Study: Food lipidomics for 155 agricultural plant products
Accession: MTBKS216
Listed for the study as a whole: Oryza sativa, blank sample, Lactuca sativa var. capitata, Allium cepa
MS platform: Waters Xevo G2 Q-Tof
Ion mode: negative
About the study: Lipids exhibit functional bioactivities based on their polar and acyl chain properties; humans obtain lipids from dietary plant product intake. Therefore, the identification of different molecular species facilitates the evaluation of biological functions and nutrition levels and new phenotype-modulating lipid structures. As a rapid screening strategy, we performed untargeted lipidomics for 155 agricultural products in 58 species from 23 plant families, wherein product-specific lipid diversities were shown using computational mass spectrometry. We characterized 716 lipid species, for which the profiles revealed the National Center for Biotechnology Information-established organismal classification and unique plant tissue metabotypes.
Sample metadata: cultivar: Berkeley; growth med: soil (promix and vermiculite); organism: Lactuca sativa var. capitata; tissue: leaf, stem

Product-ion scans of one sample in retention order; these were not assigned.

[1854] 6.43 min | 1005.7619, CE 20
"m/z","relative abundance"
"113.0254","1"
"157.0139","2"
"255.2346","37"
"256.2381","7"
"269.2644","2"
"279.2282","6"
"280.2324","1"
"293.2518","1"
"336.9063","1"
"472.4242","1"
"487.2827","2"
"674.1412","1"
"743.5179","10"
"749.5195","5"
"750.5252","5"
"767.5381","3"
"768.5546","1"
"1005.7619","100"

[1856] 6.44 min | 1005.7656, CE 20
"m/z","relative abundance"
"175.0288","3"
"227.2019","1"
"255.1830","5"
"255.2311","45"
"256.2250","7"
"257.2273","2"
"279.2315","7"
"280.2330","2"
"494.2636","1"
"743.5201","2"
"749.5273","6"
"750.5259","5"
"751.5207","2"
"1003.7769","1"
"1005.7640","100"

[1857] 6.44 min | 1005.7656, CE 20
"m/z","relative abundance"
"113.0259","2"
"157.0196","2"
"255.2343","40"
"256.2260","2"
"279.2300","4"
"279.3213","3"
"280.2367","2"
"469.2870","1"
"487.2899","3"
"488.3038","2"
"736.7106","1"
"744.5208","1"
"749.5258","4"
"750.5430","2"
"751.4892","1"
"1004.2377","1"
"1005.7610","100"

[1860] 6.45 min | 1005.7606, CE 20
"m/z","relative abundance"
"113.0198","1"
"250.8029","2"
"255.2329","33"
"255.2861","1"
"256.2186","1"
"256.2380","3"
"261.2409","1"
"279.2291","12"
"399.1684","1"
"487.2840","4"
"647.7351","3"
"731.3862","1"
"743.5222","6"
"749.5204","9"
"767.5252","1"
"950.4360","1"
"1005.7553","100"

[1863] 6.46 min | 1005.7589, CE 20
"m/z","relative abundance"
"111.0053","1"
"157.0141","2"
"205.0714","1"
"231.0612","1"
"255.2009","1"
"255.2318","32"
"256.2304","6"
"259.1045","1"
"279.2260","5"
"280.2604","1"
"469.2821","3"
"487.2777","1"
"488.2551","1"
"498.7093","2"
"525.4221","1"
"539.1685","1"
"732.5182","1"
"743.5162","6"
"745.5373","2"
"749.5325","4"
"750.7444","1"
"767.5334","2"
"768.5401","2"
"965.1531","1"
"993.1738","2"
"995.3628","1"
"1005.7620","100"

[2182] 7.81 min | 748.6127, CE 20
"m/z","relative abundance"
"113.1315","2"
"136.0550","2"
"137.0603","1"
"149.0624","2"
"151.0869","2"
"163.0695","1"
"173.0622","1"
"176.8334","3"
"188.0876","9"
"189.0941","1"
"189.1809","2"
"190.0964","1"
"202.0855","1"
"202.1033","2"
"203.0988","1"
"215.1300","1"
"216.1082","1"
"256.1379","1"
"257.1487","9"
"270.1616","2"
"271.1731","3"
"272.1895","1"
"338.2243","1"
"339.2222","1"
"407.2878","3"
"409.3017","1"
"461.3092","1"
"482.7415","1"
"588.2312","1"
"666.5217","1"
"680.5424","1"
"732.5828","1"
"748.6150","100"

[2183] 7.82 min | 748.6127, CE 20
"m/z","relative abundance"
"147.1072","1"
"149.0623","9"
"150.0638","2"
"188.0898","5"
"189.0839","3"
"202.1054","4"
"203.1025","3"
"215.1722","1"
"216.1195","2"
"256.1505","8"
"257.1469","1"
"271.1713","3"
"324.2090","2"
"339.2247","3"
"340.2490","1"
"353.2357","1"
"392.2623","4"
"407.2784","1"
"415.2142","1"
"441.9587","1"
"459.2198","1"
"489.9560","1"
"543.4393","1"
"596.4515","2"
"611.4820","1"
"748.6217","100"

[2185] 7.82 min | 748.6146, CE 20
"m/z","relative abundance"
"149.0579","8"
"150.0642","1"
"162.0524","1"
"162.0673","2"
"163.0725","1"
"178.0851","1"
"188.0831","16"
"189.0863","1"
"202.0940","3"
"203.1035","2"
"241.1181","2"
"255.2361","2"
"256.1376","2"
"256.1550","1"
"257.1457","1"
"259.1783","3"
"271.1681","4"
"272.1749","4"
"325.2157","1"
"339.2350","4"
"339.3483","1"
"340.2361","4"
"392.2661","1"
"407.2995","3"
"407.3346","1"
"480.8427","2"
"503.3845","1"
"542.4157","1"
"543.4313","1"
"544.4625","1"
"609.2023","1"
"672.4520","1"
"732.6051","2"
"748.6146","100"

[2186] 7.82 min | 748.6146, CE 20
"m/z","relative abundance"
"136.0606","1"
"149.0623","7"
"150.0539","1"
"162.0704","1"
"174.0688","1"
"176.0870","1"
"185.0989","1"
"188.0909","5"
"189.0976","1"
"202.1000","9"
"203.1083","2"
"254.1581","1"
"256.1375","8"
"271.1590","3"
"272.1835","1"
"279.2370","1"
"324.2100","1"
"325.2063","1"
"339.2378","1"
"389.2958","1"
"392.2568","1"
"393.2614","1"
"407.2892","2"
"408.2905","1"
"418.2888","1"
"475.3652","2"
"476.3641","1"
"477.3882","1"
"489.3514","1"
"504.3849","1"
"531.3931","1"
"611.4554","1"
"680.5424","1"
"709.6464","1"
"748.6176","100"

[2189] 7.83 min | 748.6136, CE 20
"m/z","relative abundance"
"149.0611","4"
"150.0625","1"
"150.0737","1"
"188.0811","1"
"189.0793","1"
"189.0931","5"
"191.0945","1"
"202.0947","2"
"203.1002","3"
"203.1248","1"
"205.1125","1"
"216.1178","1"
"256.1511","3"
"271.1627","2"
"271.1781","1"
"324.2109","2"
"339.2194","1"
"339.2366","1"
"365.2199","1"
"369.9954","1"
"392.2719","1"
"408.3022","1"
"457.2923","1"
"477.3660","1"
"529.3839","1"
"543.4294","1"
"545.4586","8"
"611.4870","1"
"740.3281","1"
"748.6138","100"

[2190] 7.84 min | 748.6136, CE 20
"m/z","relative abundance"
"106.9085","1"
"139.0725","1"
"149.0618","6"
"161.0667","1"
"188.0798","1"
"188.0911","3"
"189.0865","1"
"189.0986","1"
"190.0989","2"
"201.0866","1"
"202.0964","9"
"203.1072","2"
"215.1042","2"
"217.1195","1"
"227.1054","1"
"241.1323","1"
"247.1647","1"
"271.1696","3"
"272.1758","1"
"307.1955","1"
"310.8893","1"
"324.2147","1"
"334.2035","1"
"339.2421","1"
"340.2513","1"
"341.2342","1"
"408.3051","2"
"460.3358","1"
"476.3712","1"
"517.9132","2"
"543.4221","3"
"544.4233","2"
"572.4495","1"
"646.3666","1"
"719.0850","1"
"748.6160","100"

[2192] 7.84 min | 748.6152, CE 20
"m/z","relative abundance"
"104.0001","1"
"149.0580","14"
"150.0658","4"
"162.0683","3"
"174.0736","1"
"175.1134","3"
"176.0670","1"
"187.0717","1"
"188.0920","10"
"191.0886","1"
"202.0976","2"
"202.1129","1"
"256.1415","4"
"271.1699","1"
"312.2167","1"
"325.2169","1"
"339.2266","2"
"352.2308","1"
"407.2627","2"
"407.3062","2"
"446.7351","1"
"476.3495","1"
"517.9332","1"
"544.4171","1"
"601.2107","1"
"611.5021","2"
"612.4897","2"
"680.5087","1"
"734.6255","1"
"748.6213","100"

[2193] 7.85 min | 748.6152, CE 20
"m/z","relative abundance"
"149.0562","7"
"150.0672","2"
"153.0001","1"
"187.1030","1"
"188.0858","3"
"189.0917","1"
"202.1026","4"
"203.1059","2"
"246.0526","1"
"256.1520","5"
"270.1546","1"
"272.1699","2"
"280.2370","1"
"285.1950","2"
"339.2344","4"
"340.2545","1"
"392.2870","1"
"407.2892","1"
"432.3651","1"
"451.3341","1"
"460.3414","1"
"477.3555","1"
"544.4163","1"
"611.4908","3"
"614.5030","1"
"664.5068","1"
"748.6143","100"

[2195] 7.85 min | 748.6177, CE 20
"m/z","relative abundance"
"149.0635","12"
"149.0958","1"
"150.0728","1"
"151.0950","1"
"151.1882","2"
"173.0563","1"
"173.0666","1"
"174.0728","4"
"188.0878","3"
"189.0828","1"
"200.9290","1"
"202.0897","1"
"202.1037","4"
"203.1057","2"
"204.1137","1"
"271.1662","1"
"272.1627","1"
"339.2238","1"
"340.2641","2"
"358.8776","1"
"382.0653","1"
"392.2690","1"
"392.2983","3"
"447.1429","1"
"447.2968","3"
"475.3539","2"
"528.4132","1"
"565.1094","1"
"609.5543","2"
"613.4702","1"
"669.4736","1"
"679.5458","1"
"696.4499","1"
"729.3876","2"
"745.0790","1"
"748.6166","100"

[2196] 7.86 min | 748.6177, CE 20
"m/z","relative abundance"
"149.0616","7"
"149.0741","2"
"150.0790","1"
"152.9975","1"
"174.0717","1"
"186.0704","1"
"188.0917","1"
"189.0828","3"
"189.1003","1"
"202.1100","3"
"256.1459","1"
"257.2426","1"
"271.1721","5"
"279.2335","1"
"321.2186","2"
"324.2129","1"
"325.2099","1"
"339.2351","4"
"339.6586","1"
"355.8161","1"
"407.3010","4"
"419.9658","1"
"467.8228","1"
"475.3543","1"
"488.3412","2"
"529.4055","1"
"543.4109","1"
"611.4795","1"
"626.5119","1"
"666.2998","2"
"732.5622","1"
"748.6186","100"

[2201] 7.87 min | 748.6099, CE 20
"m/z","relative abundance"
"137.0583","1"
"149.0589","16"
"150.0627","2"
"177.0823","1"
"178.8324","1"
"188.0830","4"
"188.0984","1"
"189.0903","4"
"191.1157","1"
"202.1040","1"
"203.1139","4"
"216.1007","2"
"217.1227","1"
"227.1011","1"
"230.1323","1"
"256.1499","4"
"256.1762","3"
"271.1752","5"
"272.1893","3"
"284.1784","2"
"315.2968","1"
"324.2151","3"
"339.2300","2"
"365.2613","1"
"391.2200","2"
"399.1183","2"
"407.2682","1"
"408.3364","2"
"409.2920","2"
"409.3193","2"
"476.3483","1"
"615.3120","2"
"732.5765","1"
"748.6154","100"

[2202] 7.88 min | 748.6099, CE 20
"m/z","relative abundance"
"149.0601","2"
"150.0670","2"
"162.0574","1"
"188.0869","2"
"190.0938","1"
"203.1095","3"
"204.1076","2"
"228.1137","2"
"256.1676","1"
"257.1459","1"
"257.2295","1"
"267.1690","1"
"271.1597","1"
"271.1798","2"
"277.2015","1"
"324.1983","1"
"339.2308","1"
"340.2269","2"
"407.2851","4"
"543.4241","3"
"569.9002","1"
"611.4897","3"
"612.5019","1"
"721.0687","1"
"748.6200","100"
